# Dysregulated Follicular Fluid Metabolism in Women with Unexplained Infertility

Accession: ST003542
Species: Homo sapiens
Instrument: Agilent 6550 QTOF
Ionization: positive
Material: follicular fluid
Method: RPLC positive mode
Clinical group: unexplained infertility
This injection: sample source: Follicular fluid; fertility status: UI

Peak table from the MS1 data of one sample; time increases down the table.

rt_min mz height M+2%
5.83 362.1888 1.6e5 30
5.83 248.2180 7.6e4 -
5.83 311.1806 7.2e4 4
5.83 386.1903 7.2e4 -
5.83 367.1439 4.8e4 -
5.83 336.1284 2.7e4 -
5.87 388.2494 7.6e5 3
5.87 393.2042 3.1e5 -
5.87 371.2224 2.0e5 -
5.87 416.2791 7.0e4 -
5.93 382.0752 4.2e4 -
5.93 380.0775 3.4e4 -
5.93 406.1372 2.9e4 -
5.93 408.1351 2.9e4 -
5.99 475.2053 4.5e4 -
5.99 426.0243 3.6e4 -
5.99 490.2786 2.7e4 -
6.04 130.1566 2.3e5 -
6.04 430.2373 9.7e4 -
6.14 516.2952 1.3e6 4
6.14 521.2506 8.4e5 4
6.14 544.3258 3.0e5 5
6.14 499.2685 2.8e5 4
6.14 406.2142 1.2e5 31
6.14 356.1801 9.2e4 -
6.14 380.1544 5.0e4 62
6.14 530.3093 3.3e4 -
6.14 347.2158 3.0e4 -
6.19 432.2746 1.4e6 3
6.19 437.2300 3.7e5 3
6.19 415.2480 2.4e5 -
6.19 563.2468 2.0e5 9
6.19 282.1265 1.2e5 -
6.19 460.3046 1.2e5 -
6.19 491.2502 7.4e4 -
6.19 288.2124 4.6e4 -
6.19 426.1009 3.2e4 -
6.19 452.1610 3.0e4 -
6.19 450.1629 2.8e4 -
6.27 577.2622 2.1e5 -
6.27 370.1956 1.1e5 4
6.27 434.2315 3.6e4 -
6.31 289.1343 1.3e5 -
6.31 314.2266 5.1e4 -
6.31 112.1102 5.1e4 -
6.31 599.3821 5.0e4 -
6.31 300.1947 3.9e4 -
6.31 235.1287 3.4e4 -
6.31 543.0296 3.1e4 59
6.31 366.0661 3.1e4 -
6.31 591.2763 2.7e4 -
6.37 158.1513 4.5e5 -
6.37 279.0891 1.5e5 -
6.37 453.3368 9.5e4 -
6.37 246.2385 5.3e4 -
6.47 476.3009 2.1e6 3
6.47 560.3212 2.0e6 5
6.47 565.2766 1.1e6 5
6.47 481.2564 4.7e5 3
6.47 588.3521 4.2e5 5
6.47 543.2945 3.0e5 -
6.47 459.2739 2.6e5 -
6.47 504.3312 1.9e5 -
6.47 450.2399 7.0e4 33
6.47 574.3354 4.1e4 -
6.47 424.1800 4.0e4 61
6.53 331.2223 3.1e6 -
6.53 333.2350 1.8e5 2
6.53 150.1016 1.1e5 29
6.53 313.2111 6.2e4 -
6.53 384.7665 3.1e4 -
6.57 289.2118 5.3e4 -
6.57 228.2282 3.4e4 -
6.57 311.1472 3.3e4 -
6.57 338.1333 3.2e4 -
6.57 341.1569 2.7e4 -
6.63 316.2432 5.0e4 -
6.68 387.1864 6.9e4 -
6.68 494.2635 4.7e4 33
6.73 604.3473 2.9e6 6
6.73 520.3266 2.6e6 4
6.73 609.3024 1.1e6 5
6.73 525.2822 5.0e5 4
6.73 632.3783 4.7e5 6
6.73 587.3204 2.5e5 -
6.73 503.2999 2.4e5 -
6.73 548.3570 2.2e5 -
6.73 618.3609 4.7e4 -
6.80 368.1436 2.8e4 -
6.84 460.2638 2.6e6 4
6.84 415.2063 2.0e6 3
6.84 119.0836 4.8e5 -
6.84 432.2337 2.6e5 -
6.84 446.2476 1.5e5 5
6.84 437.1875 1.2e5 4
6.84 135.0778 4.0e4 -
6.84 281.1336 3.9e4 -
6.84 288.1544 2.9e4 -
6.89 274.2702 3.7e5 2
6.94 648.3733 3.2e6 7
6.94 653.3287 9.5e5 6
6.94 676.4041 4.6e5 6
6.94 631.3461 2.0e5 -
6.94 316.1760 1.0e5 -
6.94 324.6892 1.0e5 -
6.94 327.1668 7.8e4 -
6.94 333.2038 7.8e4 -
6.94 335.6795 5.7e4 -
6.94 662.3870 4.6e4 -
6.94 338.1566 4.2e4 -
6.94 335.1495 3.9e4 -
6.99 564.3527 2.6e6 5
6.99 569.3083 5.1e5 5
6.99 592.3833 2.4e5 6
6.99 547.3260 1.7e5 -
7.06 286.1396 1.8e5 -
7.15 329.2059 4.1e4 -
7.19 692.3990 2.5e6 7
7.19 608.3785 2.3e6 5
7.19 697.3547 6.6e5 6
7.19 613.3336 4.0e5 5
7.19 720.4298 3.8e5 7
7.19 346.7024 2.6e5 -
7.19 355.2155 2.3e5 -
7.19 636.4087 2.1e5 -
7.19 139.1207 1.9e5 -
7.19 338.1890 1.6e5 -
7.19 349.1796 1.3e5 -
7.19 357.6928 1.2e5 -
7.19 591.3513 1.2e5 -
7.19 675.3713 1.1e5 -
7.19 296.1787 6.4e4 -
7.19 357.1625 6.1e4 -
7.19 313.2105 5.0e4 -
7.19 304.6918 5.0e4 -
7.19 360.1707 5.0e4 -
7.19 307.1697 4.5e4 -
7.19 706.4124 3.4e4 -
7.31 317.2412 2.3e5 2
7.40 736.4249 1.9e6 8
7.40 741.3802 4.6e5 7
7.40 377.2286 4.1e5 -
7.40 368.7152 3.6e5 -
7.40 764.4554 3.0e5 8
7.40 379.7056 1.9e5 -
7.40 360.2019 1.6e5 -
7.40 371.1928 1.4e5 -
7.40 318.1917 1.1e5 -
7.40 379.1753 7.4e4 -
7.40 719.3969 6.9e4 -
7.40 635.3769 6.6e4 -
7.40 382.1824 5.8e4 -
7.40 391.2433 5.0e4 -
7.44 652.4044 1.5e6 6
7.44 657.3592 2.6e5 6
7.44 680.4345 1.5e5 -
7.44 326.7047 1.3e5 -
7.44 335.2179 1.0e5 -
7.44 301.1364 7.2e4 5
7.44 329.1838 6.1e4 -
7.44 337.6954 4.9e4 -
7.44 337.1653 4.5e4 -
7.50 315.2278 4.1e6 -
7.50 149.0205 6.9e4 -
7.50 279.1547 5.0e4 -
7.50 930.5359 4.7e4 11
7.50 297.2164 4.4e4 -
7.50 324.2118 4.2e4 -
7.50 474.2840 3.8e4 -
7.59 780.4509 1.2e6 9
7.59 399.2416 5.1e5 -
7.59 390.7282 3.9e5 -
7.59 785.4056 2.8e5 8
7.59 401.7186 2.3e5 -
7.59 808.4809 2.1e5 9
7.59 382.2149 1.3e5 -
7.59 393.2053 1.2e5 -
7.59 413.2559 8.0e4 -
7.59 401.1880 8.0e4 -
7.59 404.1965 5.3e4 -
7.59 763.4224 3.6e4 -
7.59 427.6890 2.8e4 -
7.64 696.4305 9.3e5 7
7.64 609.2745 4.2e5 6
7.64 348.7178 1.7e5 -
7.64 357.2311 1.6e5 -
7.64 701.3846 1.4e5 -
7.64 300.2853 1.3e5 -
7.64 724.4599 9.8e4 -
7.64 340.2044 9.2e4 -
7.64 359.7082 7.6e4 -
7.64 351.1957 5.4e4 -
7.64 359.1779 4.6e4 -
7.64 679.4025 3.3e4 -
7.69 496.2986 8.0e4 -
7.69 974.5622 6.3e4 12
7.69 487.7841 5.4e4 -
7.69 498.7748 4.5e4 -
7.75 302.3006 1.1e5 -
7.80 824.4768 6.3e5 10
7.80 740.4561 5.3e5 7
7.80 421.2545 5.1e5 -
7.80 412.7410 3.3e5 -
7.80 379.2438 2.3e5 -
7.80 423.7314 2.2e5 -
7.80 370.7306 1.9e5 -
7.80 829.4306 1.4e5 9
7.80 852.5058 1.1e5 10
7.80 404.2271 9.0e4 -
7.80 745.4098 8.8e4 -
7.80 381.7209 8.7e4 -
7.80 423.2010 6.8e4 -
7.80 362.2173 6.4e4 -
7.80 768.4848 5.9e4 -
7.80 373.2078 4.9e4 -
7.80 381.1908 4.6e4 -
7.80 435.7706 4.2e4 -
7.80 426.2092 4.1e4 -
7.80 449.7018 3.0e4 -
7.85 518.3107 1.8e5 -
7.85 520.7877 9.7e4 -
7.85 509.7971 9.4e4 -
7.85 415.3143 4.0e4 -
7.85 512.2749 4.0e4 -
7.85 501.2839 3.8e4 -
7.85 523.2673 2.7e4 -
7.90 242.2804 1.9e5 -
7.94 443.2674 4.5e5 -
7.94 868.5019 3.5e5 10
7.94 434.7539 2.6e5 -
7.94 445.7443 1.9e5 -
7.94 457.2813 1.0e5 -
7.94 873.4555 6.9e4 -
7.94 896.5310 6.1e4 12
7.94 437.2306 6.1e4 -
7.94 426.2407 5.3e4 -
7.94 445.2138 4.7e4 -
7.94 448.2224 3.1e4 -
7.94 471.7149 2.7e4 -
7.99 540.3238 3.2e5 -
7.99 784.4814 2.5e5 8
7.99 401.2570 2.0e5 -
7.99 542.8010 1.8e5 -
7.99 531.8103 1.4e5 -
7.99 392.7435 1.3e5 -
7.99 403.7338 7.6e4 -
7.99 534.2884 5.5e4 -
7.99 523.2958 4.7e4 -
7.99 789.4351 3.7e4 -
7.99 384.2299 3.7e4 -
7.99 403.2038 3.2e4 -
7.99 395.2209 3.0e4 -
7.99 812.5106 3.0e4 -
8.09 554.3333 1.1e5 -
8.14 562.3372 5.0e5 -
8.14 465.2800 3.2e5 -
8.14 564.8142 2.8e5 -
8.14 553.8234 1.8e5 -
8.14 423.2696 1.7e5 -
8.14 912.5270 1.5e5 11
8.14 456.7667 1.5e5 -
8.14 467.7570 1.1e5 -
8.14 828.5065 1.1e5 -
8.14 414.7562 9.0e4 -
8.14 479.2917 7.7e4 -
8.14 556.3006 6.1e4 -
8.14 425.7465 5.6e4 -
8.14 564.2829 3.5e4 -
8.14 437.2845 3.5e4 -
8.14 567.7942 3.2e4 -
8.14 459.2461 3.1e4 -
8.14 917.4806 2.8e4 -
8.14 940.5561 2.7e4 -
8.20 468.3023 2.2e5 -
8.20 576.3480 1.8e5 -
8.20 578.8257 4.1e4 -
8.20 271.2013 4.0e4 -
8.25 586.8275 3.8e5 -
8.25 575.8364 2.0e5 -
8.25 589.3062 7.2e4 -
8.25 578.3133 5.8e4 -
8.25 586.2967 4.3e4 -
8.25 591.3555 3.0e4 -
8.25 567.8243 2.7e4 -
8.29 584.3504 7.1e5 -
8.29 598.3625 2.6e5 -
8.29 487.2928 2.1e5 -
8.29 445.2837 1.2e5 -
8.29 478.7790 7.7e4 -
8.29 489.7698 7.2e4 -
8.29 956.5519 6.3e4 13
8.29 436.7690 5.9e4 -
8.29 600.8385 5.8e4 -
8.29 872.5312 4.9e4 -
8.29 501.3052 4.9e4 -
8.29 490.2783 4.3e4 -
8.29 447.7596 3.6e4 -
8.33 370.2894 4.5e4 -
8.33 375.2447 3.3e4 -
8.39 606.3632 1.0e6 -
8.39 608.8406 4.6e5 -
8.39 620.3759 3.4e5 -
8.39 597.8494 2.0e5 -
8.39 398.3204 9.4e4 -
8.39 622.8522 6.3e4 -
8.39 600.3263 5.3e4 -
8.39 608.3096 4.8e4 -
8.39 399.3217 4.3e4 -
8.39 611.8200 4.3e4 -
8.39 613.3682 3.6e4 -
8.39 634.3900 2.9e4 -
8.44 509.3054 1.1e5 -
8.44 467.2950 7.3e4 -
8.44 511.7822 4.0e4 -
8.44 500.7917 3.7e4 -
8.44 458.7816 3.1e4 -
8.49 494.3183 4.9e5 -
8.49 630.8535 4.6e5 -
8.49 419.2702 5.6e4 -
8.49 414.3146 5.4e4 -
8.49 630.3232 4.5e4 -
8.49 577.2620 4.3e4 -
8.49 622.3398 4.3e4 -
8.49 633.8323 3.8e4 -
8.49 516.2993 3.7e4 -
8.49 635.3821 3.6e4 -
8.49 397.2965 3.0e4 -
8.54 628.3760 1.1e6 -
8.54 642.3892 3.3e5 -
8.54 619.8621 1.8e5 -
8.54 442.3465 1.0e5 5
8.54 531.3187 6.0e4 -
8.54 644.8659 6.0e4 -
8.54 478.2868 3.7e4 -
8.54 502.2877 3.5e4 -
8.54 656.4037 2.8e4 -
8.58 482.3181 1.5e5 4
8.58 300.2852 9.1e4 -
8.58 330.3315 5.0e4 -
8.58 489.3082 4.4e4 -
8.58 657.3949 2.9e4 -
8.64 650.3889 1.1e6 -
8.64 652.8663 3.7e5 -
8.64 664.4019 2.9e5 -
8.64 542.3158 2.8e5 -
8.64 641.8749 1.7e5 -
8.64 458.3412 1.0e5 6
8.64 486.3720 9.6e4 -
8.64 463.2951 4.5e4 -
8.64 666.8785 4.4e4 -
8.64 441.3146 3.4e4 -
8.64 644.3522 3.2e4 -
8.64 652.3355 3.0e4 -
8.64 439.6028 2.7e4 -
8.68 520.3337 3.9e6 -
8.68 566.3136 5.5e4 -
8.68 502.3193 3.0e4 -
8.74 544.3335 1.2e6 -
8.74 672.4019 8.3e5 -
8.74 674.8789 2.5e5 -
8.74 686.4143 1.8e5 -
8.74 663.8876 1.3e5 -
8.74 454.2819 5.6e4 -
8.74 448.6027 3.3e4 -
8.74 511.3206 3.1e4 -
8.74 455.9290 2.8e4 -
8.79 502.3670 1.4e5 5
8.79 530.3971 5.1e4 -
8.79 507.3213 4.0e4 -
8.83 694.4148 5.0e5 -
8.83 696.8912 1.4e5 -
8.83 685.9002 8.2e4 -
8.83 468.9529 5.2e4 -
8.83 533.3339 3.4e4 -
8.89 568.3322 1.6e5 -
8.89 708.4266 1.1e5 -
8.89 570.4131 3.7e4 -
8.95 991.6626 1.2e6 15
8.95 716.4274 4.0e5 -
8.95 546.3907 2.2e5 4
8.95 184.0703 1.1e5 -
8.95 718.9039 1.0e5 -
8.95 707.9129 6.0e4 -
8.95 483.6283 5.9e4 -
8.95 555.3462 3.9e4 -
8.95 654.4330 3.7e4 10
8.95 477.9531 3.6e4 -
8.95 574.4223 3.1e4 -
8.95 485.2799 2.9e4 -
8.95 472.2773 2.7e4 -
8.99 496.3357 9.7e6 5
8.99 478.3225 1.6e5 -
8.99 730.4390 8.5e4 -
8.99 614.4393 6.2e4 -
9.05 590.4186 1.5e5 6
9.05 698.4593 8.0e4 9
9.05 729.9257 4.2e4 -
9.10 738.4402 3.1e5 -
9.10 658.4652 9.4e4 8
9.10 740.9168 7.1e4 -
